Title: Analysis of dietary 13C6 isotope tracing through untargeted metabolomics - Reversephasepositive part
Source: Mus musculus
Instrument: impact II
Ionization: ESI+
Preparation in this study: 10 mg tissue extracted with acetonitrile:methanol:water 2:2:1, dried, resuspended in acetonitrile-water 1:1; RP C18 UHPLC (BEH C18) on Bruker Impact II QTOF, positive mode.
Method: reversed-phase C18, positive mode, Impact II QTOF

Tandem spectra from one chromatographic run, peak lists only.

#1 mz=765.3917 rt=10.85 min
184.0780 3821; 337.1082 10000; 338.1119 2448; 339.1148 349; 451.2830 1809; 452.2867 526

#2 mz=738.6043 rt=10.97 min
55.0586 936; 73.0695 10000; 74.0730 389; 145.1274 6616; 146.1313 531; 184.0784 353; 217.1838 2391; 218.1885 460; 289.2410 2595; 290.2464 343; 337.1080 784; 361.2983 1145; 433.3534 807; 505.4093 523; 721.5751 907; 722.5819 384; 738.6038 1584

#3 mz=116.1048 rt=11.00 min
43.0221 1837; 57.0745 1875; 58.0687 542; 59.0764 595; 60.0491 10000; 61.9322 979; 63.9316 490; 70.0698 550; 72.0862 610; 74.1023 934; 74.9427 1837; 76.9381 572; 90.0056 821; 100.0024 670

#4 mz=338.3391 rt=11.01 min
55.0585 939; 57.0743 909; 71.0897 414; 74.0648 501; 83.0907 582; 88.0805 1393; 102.0960 822; 116.1125 324; 256.2677 10000; 257.2702 1361

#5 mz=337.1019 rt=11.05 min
55.0587 2161; 57.0744 2220; 88.0807 2909; 256.2674 10000

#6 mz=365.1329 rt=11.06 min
55.0586 9772; 57.0746 5708; 69.0743 9863; 71.0903 6257; 81.0747 5251; 83.0910 5982; 100.1164 3380; 105.0385 9452; 243.1023 10000; 282.2806 3972

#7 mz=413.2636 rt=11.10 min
57.0747 126; 119.0913 129; 148.0404 91; 171.0107 226; 189.0199 112; 221.0952 100; 301.1459 1028; 302.1473 141; 369.3240 185; 370.3264 100; 371.1680 164; 372.1707 123; 373.1605 112; 411.2662 232; 413.2679 10000

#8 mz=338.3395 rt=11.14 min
55.0588 3592; 57.0744 2609; 69.0746 4050; 71.0905 1726; 81.0745 1700; 83.0902 4488; 95.0903 3166; 97.1061 5308; 100.0806 1833; 109.1061 2735; 111.0851 1940; 111.1216 3729; 114.0966 2426; 121.1064 1938; 123.1221 1758; 125.1375 2039; 128.1121 2455; 135.1222 3391; 142.1276 1828; 149.1373 1940; 156.1432 1578; 198.1893 1602; 212.2055 1897; 226.2209 1568; 254.2521 1622; 303.3081 6680; 321.3179 10000; 322.3223 2373

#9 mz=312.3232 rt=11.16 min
46.0688 436; 55.0589 577; 57.0745 1066; 77.0436 1516; 91.0601 952; 102.0954 449; 105.0390 7760; 109.1065 510; 149.0644 10000

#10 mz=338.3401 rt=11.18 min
55.0588 3034; 57.0745 2987; 69.0747 3681; 71.0903 1863; 81.0748 2015; 83.0905 3852; 95.0906 2659; 97.0700 1256; 97.1061 4172; 100.0809 1921; 109.1065 2264; 111.0856 1455; 111.1220 2999; 114.0967 2367; 121.1065 1698; 123.1221 1489; 125.1376 1505; 128.1123 2023; 135.1221 2437; 142.1282 1567; 149.1378 1836; 156.1434 1561; 163.1532 1287; 170.1589 1443; 198.1903 1370; 303.3090 5644; 321.3198 10000; 322.3232 2365

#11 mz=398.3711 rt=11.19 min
55.0586 735; 57.0742 592; 61.0443 887; 69.0745 705; 71.0905 399; 83.0903 856; 93.0749 329; 95.0902 375; 97.1057 504; 100.0806 364; 303.3082 668; 321.3188 1804; 322.3226 432; 338.3448 10000; 339.3484 2493; 340.3507 328

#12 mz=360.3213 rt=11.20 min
77.0432 372; 105.0383 7090; 106.0435 372; 163.0807 10000; 164.0840 915; 165.0853 329

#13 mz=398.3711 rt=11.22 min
55.0589 586; 57.0744 535; 61.0442 867; 69.0745 771; 71.0906 300; 81.0747 361; 83.0905 584; 95.0909 544; 97.1062 502; 303.3079 626; 321.3188 1821; 322.3224 428; 338.3450 10000; 339.3484 2466

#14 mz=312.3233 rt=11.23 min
41.0437 391; 46.0695 816; 57.0751 408; 72.0489 1973; 77.0437 906; 91.0593 721; 100.0810 609; 105.0389 5633; 135.0505 458; 149.0650 10000; 150.0693 414

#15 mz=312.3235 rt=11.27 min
72.0492 592; 77.0429 631; 91.0588 626; 105.0383 3455; 149.0647 10000

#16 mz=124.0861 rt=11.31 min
42.0380 10000; 43.0414 404; 61.0442 5895; 80.0545 582; 83.0656 1997; 95.0647 616; 96.0499 353; 122.1017 875

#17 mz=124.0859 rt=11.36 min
42.0382 9567; 44.0171 1416; 61.0443 10000; 62.9334 696; 83.0653 3140; 84.0491 708; 95.0656 1040; 122.1000 1108

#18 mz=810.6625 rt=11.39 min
55.0593 1150; 73.0694 10000; 145.1278 2362; 184.0779 2551; 217.1845 1440; 289.2400 1417; 337.1078 740; 361.2949 575; 365.1407 724; 577.4628 504; 810.6609 1252

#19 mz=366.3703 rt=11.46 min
55.0588 385; 57.0745 316; 69.0742 83; 71.0539 63; 71.0903 206; 74.0646 183; 83.0903 191; 88.0807 668; 95.0899 74; 100.0806 70; 102.0962 313; 116.1121 106; 165.9834 87; 166.9911 57; 199.9704 159; 243.1042 90; 284.2990 1896; 285.3018 279; 366.3757 10000

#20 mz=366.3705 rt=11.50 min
55.0588 1641; 57.0746 1722; 71.0900 680; 74.0649 731; 83.0904 632; 88.0807 2659; 102.0962 1653; 116.1118 721; 284.2988 10000; 285.3021 2026

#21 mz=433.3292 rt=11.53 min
55.0591 586; 57.0744 4072; 69.0485 1216; 71.0906 8784; 85.1063 6060; 86.1082 683; 95.0907 843; 99.1219 1216; 119.0917 1100; 127.1539 3469; 141.1684 2263; 149.0285 10000; 150.0328 1357; 167.0394 878; 293.1782 550; 365.1417 665; 431.3361 2041; 433.3313 1154

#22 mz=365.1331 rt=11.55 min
55.0585 154; 57.0747 223; 69.0748 70; 74.0659 60; 83.0906 81; 88.0804 200; 102.0963 109; 165.0852 53; 199.9690 51; 243.1040 177; 284.2988 786; 285.3017 96; 365.1385 10000

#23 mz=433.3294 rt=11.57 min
43.0578 544; 57.0740 2283; 71.0901 7495; 85.1060 4167; 99.1220 1558; 107.0901 840; 127.1517 964; 128.1573 551; 135.0850 667; 141.1680 1326; 149.0283 10000; 167.0399 609; 431.3410 928

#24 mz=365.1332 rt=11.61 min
55.0590 130; 57.0743 143; 69.0746 192; 72.0468 65; 81.0741 67; 83.0892 64; 85.1066 65; 86.0652 58; 88.0810 65; 97.0702 63; 97.1058 174; 100.0819 116; 105.0374 57; 107.0911 74; 111.0821 88; 125.1013 75; 125.1375 76; 135.1218 68; 163.0813 62; 165.0849 57; 212.2072 98; 243.1035 289; 268.2671 66; 284.2941 72; 331.3443 95; 349.3512 258; 350.3506 58; 365.1383 10000

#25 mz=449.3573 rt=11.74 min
57.0743 1006; 58.0781 478; 71.0899 1849; 85.1055 1737; 90.9817 703; 95.0901 443; 99.1222 773; 141.1689 1273; 149.0288 3396; 150.0316 577; 163.0805 443; 167.0389 963; 381.2997 555; 447.2859 450; 447.3524 1111; 449.3612 10000

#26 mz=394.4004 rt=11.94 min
57.0744 2358; 83.0899 2060; 102.0973 3493; 149.0278 4149; 312.3286 10000; 313.3323 3791

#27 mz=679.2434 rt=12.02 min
337.1074 5254; 338.1107 1071; 365.1388 10000; 366.1422 1670

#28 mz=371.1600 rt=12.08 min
101.0646 642; 149.0645 1686; 368.4263 746; 369.1720 522; 369.2986 562; 369.3900 594; 371.1645 10000

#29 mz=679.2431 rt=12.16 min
337.1077 4880; 338.1114 1069; 365.1385 10000; 366.1413 1725

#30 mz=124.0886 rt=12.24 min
42.0380 7568; 44.0177 487; 61.0438 1702; 83.0654 1026; 122.1008 618; 124.0922 10000

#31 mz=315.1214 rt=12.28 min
77.0435 1085; 91.0587 505; 105.0383 6865; 149.0642 10000; 150.0675 1454

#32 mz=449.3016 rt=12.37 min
57.0751 1387; 109.1045 531; 121.0337 1044; 147.1219 1464; 149.0304 891; 149.0645 574; 149.1040 599; 191.1510 565; 225.1347 779; 237.1309 668; 281.1203 2457; 282.1270 676; 337.1826 5454; 338.1867 1293; 365.1413 557; 393.2435 10000; 394.2485 3545; 395.2534 548; 447.3629 659; 449.3054 4084

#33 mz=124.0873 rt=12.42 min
42.0382 10000; 61.0440 2063; 62.9335 514; 83.0643 919; 122.1020 528

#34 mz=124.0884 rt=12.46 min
42.0380 8564; 61.0438 1655; 62.9336 481; 80.0543 599; 83.0652 840; 95.0657 457; 107.0636 434; 122.1006 698; 124.0920 10000

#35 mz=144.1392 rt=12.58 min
57.0745 646; 62.9336 8940; 64.9319 2175; 88.0802 10000; 103.9595 1968; 105.9599 564; 112.0901 460; 121.9704 2910; 123.9699 661; 131.9668 5493; 133.9632 906; 141.1179 527

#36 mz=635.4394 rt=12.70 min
71.0914 128; 166.0992 128; 221.1582 126; 222.1620 159; 228.1160 577; 229.1180 92; 243.1392 2189; 244.1420 346; 319.0605 206; 430.2853 92; 563.3489 122; 564.3499 93; 578.3687 263; 579.3798 194; 605.3929 320; 606.3903 136; 620.4177 1049; 621.4221 322; 622.4234 95; 635.4413 10000

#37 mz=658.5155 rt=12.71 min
57.0742 4807; 58.0779 313; 137.0635 450; 147.0861 311; 151.0799 829; 165.0957 4763; 166.0993 450; 221.1581 10000; 222.1611 1124; 225.1310 431; 277.0908 337; 281.1922 626; 333.1523 470; 337.2556 2632; 338.2592 807; 377.2871 1185; 378.2915 321; 392.3093 1321; 393.3168 2053; 394.3190 667; 658.5150 1909

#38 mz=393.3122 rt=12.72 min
57.0744 10000; 149.0282 522; 225.1310 2181; 226.1338 307; 281.1943 3525; 282.1978 937; 377.2850 353; 393.3068 476

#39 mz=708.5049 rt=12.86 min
46.0692 404; 57.0748 428; 337.1092 398; 365.1386 10000; 366.1423 1943; 367.1498 509; 439.2055 673; 495.2661 4573; 496.2700 1593; 551.3268 2125; 552.3300 591; 607.3847 1007; 663.4507 2236; 664.4493 591; 708.5073 4180

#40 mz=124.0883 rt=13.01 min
42.0380 7168; 44.0172 595; 61.0443 1807; 62.9332 767; 83.0657 1547; 107.0686 513; 122.1009 677; 124.0921 10000

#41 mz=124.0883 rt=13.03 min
42.0379 7036; 44.0175 495; 61.0442 1882; 62.9340 566; 83.0655 1271; 122.1018 1005; 124.0915 10000

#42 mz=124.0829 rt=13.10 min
42.0380 10000; 44.0173 878; 61.0446 2276; 82.0704 637; 83.0658 2576; 122.1002 1379

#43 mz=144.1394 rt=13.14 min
57.0749 505; 62.9336 7441; 64.9318 1550; 71.0531 1124; 88.0806 10000; 89.0846 697; 103.9604 2607; 105.9597 535; 121.9712 2440; 131.9671 2751; 133.9649 673

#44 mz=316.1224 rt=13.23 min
72.0482 476; 77.0431 677; 105.0384 6196; 106.0418 1064; 149.0648 10000; 150.0671 1414; 187.0147 565; 256.2696 543

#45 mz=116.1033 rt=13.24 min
43.0219 1020; 57.0739 1261; 59.0766 366; 60.0489 10000; 61.0531 356; 74.1012 366; 113.1116 345

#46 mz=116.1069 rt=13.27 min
43.0219 1312; 57.0742 1736; 60.0488 10000; 72.0862 433; 74.0993 365

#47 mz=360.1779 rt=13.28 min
77.0427 565; 105.0385 7256; 106.0416 554; 163.0802 10000; 164.0839 1083

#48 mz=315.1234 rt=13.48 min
77.0436 1718; 87.0502 630; 91.0585 570; 95.0545 436; 105.0382 5601; 106.0424 416; 149.0645 10000; 150.0695 751; 256.2672 490; 312.3620 463

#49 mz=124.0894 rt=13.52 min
42.0380 9258; 44.0184 419; 61.0444 1779; 62.9330 371; 83.0656 1078; 122.1023 922; 124.0919 10000

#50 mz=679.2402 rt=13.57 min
337.1072 5464; 338.1115 1009; 365.1381 10000; 366.1419 2018

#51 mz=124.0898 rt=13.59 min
42.0382 6831; 61.0444 1212; 62.9332 440; 83.0653 1255; 124.0919 10000
